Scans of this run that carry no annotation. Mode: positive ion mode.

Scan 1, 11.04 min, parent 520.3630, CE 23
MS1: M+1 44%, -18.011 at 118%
ABUNDANT, >20%: 57.0546 / 84.0903 / 140.8729 / 186.9221 / 421.5057 / 435.2689 / 507.2383 / 517.9377

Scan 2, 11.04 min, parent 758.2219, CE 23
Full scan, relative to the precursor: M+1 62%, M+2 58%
ABUNDANT, >20%: 281.0511 / 299.0616 / 355.0703 / 359.0280 / 415.0366 / 429.0886 / 503.1069
LESS ABUNDANT, 5-20%: 149.0449 / 167.0556 / 184.0729 / 221.0841 / 225.0429 / 239.0948 / 295.1038 / 341.0186
LOW ABUNDANCE, <5%: 81.0535 / 330.9991 / 385.0314

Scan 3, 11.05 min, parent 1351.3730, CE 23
ABUNDANT, >20%: 149.0448 / 221.0841 / 225.0432 / 239.0952 / 281.0520 / 295.1034 / 299.0619 / 355.0698 / 356.0699 / 357.0689 / 359.0295 / 415.0369 / 429.0885 / 430.0891 / 431.0880
LESS ABUNDANT, 5-20%: 300.0633 / 369.1223 / 416.0371

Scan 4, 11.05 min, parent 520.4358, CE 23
ABUNDANT, >20%: 82.0300 / 110.0325 / 227.8425 / 272.9999 / 320.0734 / 321.0806 / 408.9369

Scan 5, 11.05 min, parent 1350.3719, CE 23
ABUNDANT, >20%: 221.0847 / 225.0432 / 239.0952 / 281.0518 / 299.0618 / 355.0700 / 359.0280 / 429.0883
LESS ABUNDANT, 5-20%: 149.0451 / 167.0552 / 295.1028 / 369.1237 / 415.0368 / 429.1216 / 495.3887 / 503.1076 / 512.5993 / 629.2763

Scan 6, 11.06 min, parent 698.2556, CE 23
ABUNDANT, >20%: 102.1277 / 126.8957 / 159.9328 / 221.0844 / 239.0950 / 295.1035 / 299.0635 / 369.1222 / 397.3318 / 509.4577 / 537.4879 / 633.8310

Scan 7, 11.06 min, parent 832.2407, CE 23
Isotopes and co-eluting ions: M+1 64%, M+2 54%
ABUNDANT, >20%: 299.0625 / 355.0699 / 429.0890
LESS ABUNDANT, 5-20%: 101.8663 / 221.0848 / 239.0953 / 281.0518 / 359.0283 / 415.0374 / 474.4832 / 546.4609 / 588.5078 / 730.7612 / 785.1335
LOW ABUNDANCE, <5%: 170.8812 / 676.0841

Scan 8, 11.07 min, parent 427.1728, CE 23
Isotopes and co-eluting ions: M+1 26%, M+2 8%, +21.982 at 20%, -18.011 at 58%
ABUNDANT, >20%: 427.1724
LOW ABUNDANCE, <5%: 51.0547 / 130.1694 / 183.2322 / 195.8160 / 254.7891

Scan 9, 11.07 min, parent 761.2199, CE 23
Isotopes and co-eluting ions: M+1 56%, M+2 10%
ABUNDANT, >20%: 184.0733 / 299.0626 / 300.0630
LESS ABUNDANT, 5-20%: 98.9404 / 144.9794 / 147.9258 / 302.0596 / 356.0706 / 417.0336 / 430.0901 / 431.0866 / 432.0869 / 503.1123 / 505.1054 / 528.3096 / 545.2941 / 546.4135 / 745.7280

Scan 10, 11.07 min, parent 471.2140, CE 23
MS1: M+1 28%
ABUNDANT, >20%: 471.2141
LOW ABUNDANCE, <5%: 150.0466 / 294.8086 / 298.0760

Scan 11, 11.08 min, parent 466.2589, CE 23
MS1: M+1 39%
ABUNDANT, >20%: 66.0246 / 101.1096 / 122.9548 / 296.7029 / 300.7753 / 306.2090

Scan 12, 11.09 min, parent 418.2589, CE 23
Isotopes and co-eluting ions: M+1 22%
ABUNDANT, >20%: 53.0371 / 54.0103 / 66.0185 / 67.9862 / 71.9302 / 85.0390 / 201.0708 / 252.1536 / 359.6506

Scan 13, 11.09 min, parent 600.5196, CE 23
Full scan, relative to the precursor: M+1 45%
ABUNDANT, >20%: 104.0873 / 105.9098 / 180.1823 / 415.2542 / 516.7678 / 535.8126

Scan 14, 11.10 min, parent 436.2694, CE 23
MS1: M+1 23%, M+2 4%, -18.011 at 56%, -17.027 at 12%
ABUNDANT, >20%: 54.1608 / 55.4110 / 58.8595 / 60.3002 / 78.3838 / 83.3623 / 99.9942 / 185.4807 / 203.5316

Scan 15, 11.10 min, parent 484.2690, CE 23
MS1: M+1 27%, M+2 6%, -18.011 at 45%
ABUNDANT, >20%: 467.3574 / 484.2746
LESS ABUNDANT, 5-20%: 54.0363 / 67.0602 / 68.0877 / 89.0597 / 99.9812 / 107.9670 / 177.1126 / 327.2016 / 399.1781

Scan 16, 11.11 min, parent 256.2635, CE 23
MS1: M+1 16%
ABUNDANT, >20%: 256.2632

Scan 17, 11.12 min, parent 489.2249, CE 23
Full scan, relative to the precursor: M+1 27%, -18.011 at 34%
ABUNDANT, >20%: 489.2255
LOW ABUNDANCE, <5%: 65.9051 / 73.0306 / 93.0181 / 104.0077 / 188.0112 / 377.1876 / 400.9842 / 433.2512

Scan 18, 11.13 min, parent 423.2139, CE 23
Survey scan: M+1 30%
ABUNDANT, >20%: 423.2139
LOW ABUNDANCE, <5%: 56.9284 / 57.0544 / 59.9881 / 68.9762 / 89.0594 / 97.9938 / 116.0412 / 137.9981 / 161.0821 / 202.0656

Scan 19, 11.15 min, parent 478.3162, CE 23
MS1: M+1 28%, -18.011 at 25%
ABUNDANT, >20%: 71.9054 / 77.1129 / 99.0446 / 180.0901 / 193.9151 / 221.9272 / 238.0065 / 405.4011 / 414.1588 / 466.3870

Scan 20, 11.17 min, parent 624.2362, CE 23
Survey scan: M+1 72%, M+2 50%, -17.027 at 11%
ABUNDANT, >20%: 74.9566 / 239.0951 / 374.4273 / 420.8008 / 524.8787

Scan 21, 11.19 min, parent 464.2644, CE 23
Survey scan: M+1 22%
ABUNDANT, >20%: 55.7514 / 81.8483 / 88.3592 / 97.3977 / 111.2708 / 300.7850

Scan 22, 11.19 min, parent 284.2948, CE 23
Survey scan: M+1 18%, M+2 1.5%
ABUNDANT, >20%: 284.2947

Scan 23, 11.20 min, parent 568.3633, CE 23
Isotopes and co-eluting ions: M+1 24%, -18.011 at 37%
ABUNDANT, >20%: 106.1077 / 111.0245 / 114.9976 / 180.8949 / 253.9612 / 326.9666 / 483.2735 / 530.1310

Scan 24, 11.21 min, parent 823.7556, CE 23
ABUNDANT, >20%: 538.4858 / 540.5024 / 552.5033 / 555.4363 / 580.5355
LESS ABUNDANT, 5-20%: 152.1621 / 526.4847 / 762.0435

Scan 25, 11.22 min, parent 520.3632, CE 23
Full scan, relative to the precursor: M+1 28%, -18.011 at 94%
ABUNDANT, >20%: 72.9847 / 105.9655 / 156.0105 / 345.7828 / 350.7817 / 352.2940 / 355.3956 / 365.3320 / 366.7563 / 397.8845 / 461.7613

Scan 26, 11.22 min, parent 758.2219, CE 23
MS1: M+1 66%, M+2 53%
ABUNDANT, >20%: 184.0730 / 239.0946 / 281.0510 / 299.0618 / 355.0696 / 359.0289 / 415.0360 / 429.0887 / 503.1075
LESS ABUNDANT, 5-20%: 149.0452 / 167.0556 / 221.0848 / 225.0432 / 295.1037 / 341.0185 / 758.2243
LOW ABUNDANCE, <5%: 169.2015 / 256.2250

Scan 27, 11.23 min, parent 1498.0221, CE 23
ABUNDANT, >20%: 254.1099 / 266.9576 / 350.1913 / 622.4963 / 942.9489

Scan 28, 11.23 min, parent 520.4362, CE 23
ABUNDANT, >20%: 56.0147 / 173.7850 / 226.9187 / 341.8750

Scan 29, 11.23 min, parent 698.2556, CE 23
ABUNDANT, >20%: 102.1276 / 221.0843 / 239.0952 / 295.1032 / 369.1215 / 453.3961 / 509.4560 / 537.4862
LESS ABUNDANT, 5-20%: 232.8533 / 635.3255

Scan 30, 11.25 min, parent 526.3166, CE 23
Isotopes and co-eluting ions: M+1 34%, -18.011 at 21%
ABUNDANT, >20%: 94.0990 / 96.1332 / 105.9748 / 107.9106 / 107.9664 / 140.0542 / 169.0966 / 188.1351 / 202.0656 / 205.8811 / 209.1653 / 246.7416 / 315.8709 / 327.2019 / 353.3635 / 441.2253

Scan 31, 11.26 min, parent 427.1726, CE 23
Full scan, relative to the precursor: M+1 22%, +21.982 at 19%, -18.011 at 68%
ABUNDANT, >20%: 427.1726
LOW ABUNDANCE, <5%: 56.9561 / 62.9044 / 66.0142 / 75.0443 / 193.8750

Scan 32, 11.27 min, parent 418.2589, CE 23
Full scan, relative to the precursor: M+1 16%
ABUNDANT, >20%: 82.8886 / 150.9387 / 163.9212 / 343.0659

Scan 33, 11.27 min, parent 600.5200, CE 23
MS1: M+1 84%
ABUNDANT, >20%: 103.8975 / 103.9018 / 124.0512 / 133.0860 / 179.0108 / 415.2538

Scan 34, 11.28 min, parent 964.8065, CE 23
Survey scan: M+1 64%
ABUNDANT, >20%: 102.1276

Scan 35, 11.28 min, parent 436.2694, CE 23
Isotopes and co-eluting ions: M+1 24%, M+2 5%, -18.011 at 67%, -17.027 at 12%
ABUNDANT, >20%: 120.0073 / 164.8280 / 320.8304 / 327.3322 / 436.2724

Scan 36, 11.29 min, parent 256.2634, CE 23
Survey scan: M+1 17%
ABUNDANT, >20%: 256.2633
LOW ABUNDANCE, <5%: 256.1858

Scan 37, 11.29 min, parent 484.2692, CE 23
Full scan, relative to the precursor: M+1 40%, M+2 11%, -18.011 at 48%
ABUNDANT, >20%: 399.1783 / 484.2745
LESS ABUNDANT, 5-20%: 55.9844 / 71.0503 / 82.8687 / 107.9667 / 133.0858 / 134.0566 / 449.3288 / 467.3578

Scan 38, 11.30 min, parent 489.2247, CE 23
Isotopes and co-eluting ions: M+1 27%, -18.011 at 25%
ABUNDANT, >20%: 489.2255
LOW ABUNDANCE, <5%: 58.9157 / 62.0282 / 78.0614 / 97.0089 / 203.0684 / 275.8216 / 278.3081 / 281.8818 / 327.9232 / 377.1861 / 378.0373 / 433.2516

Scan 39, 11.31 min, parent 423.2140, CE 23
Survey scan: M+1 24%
ABUNDANT, >20%: 423.2139
LOW ABUNDANCE, <5%: 89.0596 / 138.0100 / 170.0603 / 185.1232 / 185.7824 / 251.2450 / 361.9273

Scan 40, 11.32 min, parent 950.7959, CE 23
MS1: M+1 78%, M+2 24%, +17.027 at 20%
ABUNDANT, >20%: 102.1276 / 144.0820 / 307.2926 / 363.9029 / 589.7238 / 701.0045 / 709.1412 / 749.8772 / 890.5472

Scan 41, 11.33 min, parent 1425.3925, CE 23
ABUNDANT, >20%: 149.0452 / 221.0844 / 225.0435 / 239.0947 / 281.0511 / 295.1039 / 299.0619 / 300.0628 / 355.0699 / 356.0718 / 357.0691 / 359.0283 / 429.0891 / 430.0899 / 431.0876 / 503.1088
LESS ABUNDANT, 5-20%: 282.0513 / 341.0184

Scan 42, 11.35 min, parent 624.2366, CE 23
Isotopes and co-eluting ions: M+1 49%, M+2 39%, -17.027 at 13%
ABUNDANT, >20%: 169.1282 / 239.0944 / 295.1032 / 490.9467 / 590.7123

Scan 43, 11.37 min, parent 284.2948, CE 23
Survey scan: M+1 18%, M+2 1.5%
ABUNDANT, >20%: 284.2946

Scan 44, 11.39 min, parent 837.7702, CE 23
ABUNDANT, >20%: 538.4883 / 552.5033 / 566.5190 / 594.5467
LESS ABUNDANT, 5-20%: 265.0975 / 540.5032 / 569.4549 / 580.5309 / 583.4681 / 592.5338

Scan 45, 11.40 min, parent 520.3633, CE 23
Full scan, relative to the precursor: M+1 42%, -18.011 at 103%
ABUNDANT, >20%: 56.0589 / 59.2334 / 73.4297 / 77.4374 / 81.1860 / 81.1895 / 91.6125 / 190.4492 / 234.9002

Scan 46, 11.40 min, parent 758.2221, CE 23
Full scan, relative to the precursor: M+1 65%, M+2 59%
ABUNDANT, >20%: 281.0513 / 299.0617 / 355.0704 / 359.0283 / 415.0367 / 429.0890 / 503.1072
LESS ABUNDANT, 5-20%: 149.0451 / 167.0556 / 184.0733 / 221.0838 / 225.0429 / 239.0948 / 295.1042 / 341.0174 / 758.2235
LOW ABUNDANCE, <5%: 369.1227 / 639.4875

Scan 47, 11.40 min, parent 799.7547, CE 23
ABUNDANT, >20%: 512.4730 / 514.4883 / 526.4877 / 528.5048 / 554.5195 / 582.5501
LESS ABUNDANT, 5-20%: 192.2305 / 230.7507 / 235.7867 / 264.0253 / 500.4718 / 676.0181

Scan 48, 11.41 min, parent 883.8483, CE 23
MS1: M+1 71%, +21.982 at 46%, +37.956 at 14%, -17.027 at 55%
ABUNDANT, >20%: 102.1277
LESS ABUNDANT, 5-20%: 163.2041 / 215.2061 / 305.9194 / 345.3430 / 355.2572 / 491.5610 / 706.6914

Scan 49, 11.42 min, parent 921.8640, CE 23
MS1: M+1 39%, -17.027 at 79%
ABUNDANT, >20%: 102.1276
LESS ABUNDANT, 5-20%: 256.7303 / 320.8068 / 349.9669 / 464.1630 / 837.3585 / 863.9721

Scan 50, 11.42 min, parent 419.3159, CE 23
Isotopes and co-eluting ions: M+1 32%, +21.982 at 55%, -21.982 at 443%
ABUNDANT, >20%: 53.9037 / 112.0717 / 115.8480 / 117.9268 / 203.0816 / 276.9507

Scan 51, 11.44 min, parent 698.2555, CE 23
ABUNDANT, >20%: 102.1276 / 221.0846 / 229.2096 / 239.0953 / 251.7308 / 295.1036 / 369.1215 / 509.4547 / 537.4879
LESS ABUNDANT, 5-20%: 84.8675 / 216.9083

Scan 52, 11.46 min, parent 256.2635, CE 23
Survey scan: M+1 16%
ABUNDANT, >20%: 256.2632

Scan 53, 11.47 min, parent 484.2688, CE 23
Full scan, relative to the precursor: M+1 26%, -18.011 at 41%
ABUNDANT, >20%: 484.2749
LESS ABUNDANT, 5-20%: 59.0360 / 73.0649 / 89.0597 / 107.9668 / 133.0860 / 146.9178 / 299.7264 / 399.1786 / 414.8874 / 467.3574

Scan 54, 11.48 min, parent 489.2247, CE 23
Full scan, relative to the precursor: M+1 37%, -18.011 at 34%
ABUNDANT, >20%: 489.2253
LOW ABUNDANCE, <5%: 209.1002 / 250.8368 / 287.7329 / 367.2161 / 418.9967

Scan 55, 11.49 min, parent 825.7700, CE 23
ABUNDANT, >20%: 526.4883 / 538.4875 / 540.5029 / 554.5184 / 580.5346 / 582.5489
LESS ABUNDANT, 5-20%: 543.4367 / 552.5035 / 557.4535 / 597.4844
LOW ABUNDANCE, <5%: 535.4724 / 541.5064 / 568.5345 / 569.4531 / 571.4695 / 575.5004

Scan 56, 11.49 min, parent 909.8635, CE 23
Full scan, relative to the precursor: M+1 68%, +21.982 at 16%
ABUNDANT, >20%: 102.1276
LOW ABUNDANCE, <5%: 204.9261 / 219.1719 / 270.8433 / 321.9768 / 493.2694 / 828.9980

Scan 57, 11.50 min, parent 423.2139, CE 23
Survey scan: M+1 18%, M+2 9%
ABUNDANT, >20%: 423.2139
LOW ABUNDANCE, <5%: 59.0497 / 89.0596 / 104.0712 / 351.3810

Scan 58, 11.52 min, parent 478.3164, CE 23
ABUNDANT, >20%: 55.0697 / 62.9097 / 151.0025 / 283.3130

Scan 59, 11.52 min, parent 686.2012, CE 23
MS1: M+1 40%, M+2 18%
ABUNDANT, >20%: 355.0700 / 356.0703 / 357.0668 / 429.0882 / 430.0876 / 431.0865
LESS ABUNDANT, 5-20%: 73.0468 / 221.0845 / 225.0432 / 239.0949 / 341.0163 / 343.0172 / 359.0280 / 360.0281 / 361.0258 / 432.0843 / 565.0712 / 686.1996

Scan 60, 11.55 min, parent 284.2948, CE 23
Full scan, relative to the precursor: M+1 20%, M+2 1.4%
ABUNDANT, >20%: 284.2945

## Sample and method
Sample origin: Homo sapiens
Mass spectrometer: Thermo Orbitrap Exploris 240
Strain: HFF-hTERT fibroblasts
Material: cultured fibroblast cells
Treatment: mock infection
Time: 72 hours post infection
Run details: infection status: Uninfected; sample source: Primary human fibroblast cells (HFF)
Dataset: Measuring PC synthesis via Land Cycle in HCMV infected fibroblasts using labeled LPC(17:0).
